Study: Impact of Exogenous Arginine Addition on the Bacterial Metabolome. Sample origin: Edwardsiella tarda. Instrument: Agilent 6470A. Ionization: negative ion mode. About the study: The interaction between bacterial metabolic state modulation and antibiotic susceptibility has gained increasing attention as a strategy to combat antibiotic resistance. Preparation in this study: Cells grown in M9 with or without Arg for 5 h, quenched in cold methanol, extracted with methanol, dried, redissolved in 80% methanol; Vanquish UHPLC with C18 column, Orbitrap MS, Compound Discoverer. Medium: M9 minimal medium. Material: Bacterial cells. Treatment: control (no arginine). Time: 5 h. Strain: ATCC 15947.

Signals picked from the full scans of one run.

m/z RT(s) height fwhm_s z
657.5058 677 1.0e6 4 1
617.1845 677 9.4e5 6 1
549.1963 678 1.0e6 7 -
481.2090 679 1.2e6 7 1
115.9217 680 4.5e6 4 -
362.9405 680 3.5e6 17 -
634.4457 680 1.6e6 5 1
130.9488 680 8.6e5 14 -
430.9276 681 1.1e6 15 1
498.9152 681 7.2e5 13 -
688.4928 682 3.4e6 7 1
622.3169 682 1.8e6 9 1
431.3373 683 7.2e5 5 -
294.9529 683 3.0e6 20 1
650.8684 683 2.3e6 10 1
718.8564 683 1.3e6 9 -
504.8648 683 7.3e5 20 -
514.8926 684 5.9e6 13 1
582.8805 684 3.8e6 11 1
603.3415 684 2.1e6 10 1
226.9654 685 4.1e6 33 1
379.9212 685 1.2e6 27 -
383.3161 685 1.1e6 5 1
780.8270 685 8.2e5 11 -
144.9980 686 1.1e6 33 -
130.9716 687 8.0e5 17 -
352.9197 687 7.3e5 25 -
228.9630 688 6.9e5 31 -
644.8513 689 3.0e6 18 -
712.8392 689 1.5e6 15 -
311.9339 689 1.4e6 31 -
464.8632 689 1.1e6 20 -
579.2251 689 9.0e5 10 1
424.9110 689 1.7e6 27 -
174.9459 689 8.6e5 6 -
576.8635 691 5.5e6 24 -
174.9645 691 1.9e6 25 -
115.9244 691 1.4e6 22 -
431.3373 692 3.6e6 5 1
492.8984 692 1.1e6 21 -
435.2683 692 1.0e6 38 -
130.9490 692 7.4e5 7 -
174.2655 693 7.1e5 15 -
174.9967 694 1.6e6 16 -
115.9420 694 1.0e6 12 -
444.8809 694 7.8e5 23 -
161.9472 694 3.5e6 23 -
482.8767 694 8.0e5 26 -
622.8568 694 6.9e5 21 -
288.9362 695 6.6e6 29 -
638.8344 695 4.2e6 23 1
706.8223 695 2.4e6 21 -
647.3317 695 1.7e6 18 1
520.3035 695 1.7e6 11 1
373.9043 695 1.3e6 28 -
774.8104 695 1.3e6 18 -
768.7930 695 1.3e6 20 -
414.8895 695 1.2e6 27 -
290.9337 695 1.2e6 25 -
554.8690 695 1.1e6 22 -
403.5551 696 4.6e6 26 2
356.9235 696 1.9e6 27 -
633.1975 696 8.9e5 33 1
544.8469 696 7.9e5 24 -
505.2805 697 1.0e6 25 -
346.9021 697 9.8e5 24 -
660.4616 697 8.6e5 7 1
700.8051 698 2.1e6 20 -
486.8815 698 1.2e6 23 -
592.3638 698 8.6e5 31 1
565.2092 699 2.0e6 32 1
632.8173 699 2.0e6 22 1
278.9145 699 1.6e6 28 -
418.8942 699 1.4e6 24 -
441.8917 699 1.4e6 26 -
174.9464 700 1.2e6 14 -
174.9114 700 1.6e6 14 -
571.8496 700 8.2e5 22 -
505.7821 700 7.7e5 23 -
289.9374 702 1.0e6 26 -
174.9480 702 1.8e6 16 -
534.3195 703 8.9e5 10 1
476.8596 703 7.9e5 24 -
174.9519 704 3.5e6 11 -
512.2883 708 6.1e6 13 2
673.4817 708 3.6e6 17 1
456.8614 708 3.0e6 19 -
591.2919 708 2.9e6 7 1
394.8904 708 2.1e6 24 -
450.8438 708 2.0e6 16 -
586.8188 708 1.9e6 17 -
653.2624 708 1.8e6 7 1
518.8311 708 1.7e6 16 -
524.8482 708 1.4e6 20 -
606.3409 708 1.3e6 8 1
654.8074 708 9.1e5 22 -
321.8889 708 7.2e5 16 -
506.2880 709 1.3e6 35 -
603.3415 710 4.4e6 7 1
620.3570 711 7.4e5 14 -
729.2170 712 2.1e6 7 1
723.1993 712 1.4e6 7 -
600.2614 712 1.3e6 7 -
791.1879 712 9.9e5 6 -
588.3303 712 9.6e5 7 -
659.4661 712 7.4e5 13 -
631.1963 712 7.1e5 5 -
185.0210 712 7.0e5 7 -
563.2076 713 4.6e6 7 1
547.2348 713 2.8e6 7 1
677.1937 713 1.9e6 7 1
460.3139 713 1.1e6 7 -
693.1667 713 8.6e5 6 -
927.5750 713 7.3e5 4 1
115.8208 714 6.3e6 7 -
599.2582 714 4.6e6 7 -
115.8234 714 2.5e6 7 -
520.3039 714 2.4e6 7 -
662.2324 714 2.1e6 7 1
116.0715 714 1.3e6 7 -
667.2461 714 1.3e6 6 1
511.3026 714 1.1e6 6 -
615.2227 714 1.1e6 7 -
745.1821 714 1.0e6 6 -
797.2039 714 7.5e5 6 -
464.4659 714 7.4e5 7 -
949.5569 715 1.0e6 5 1
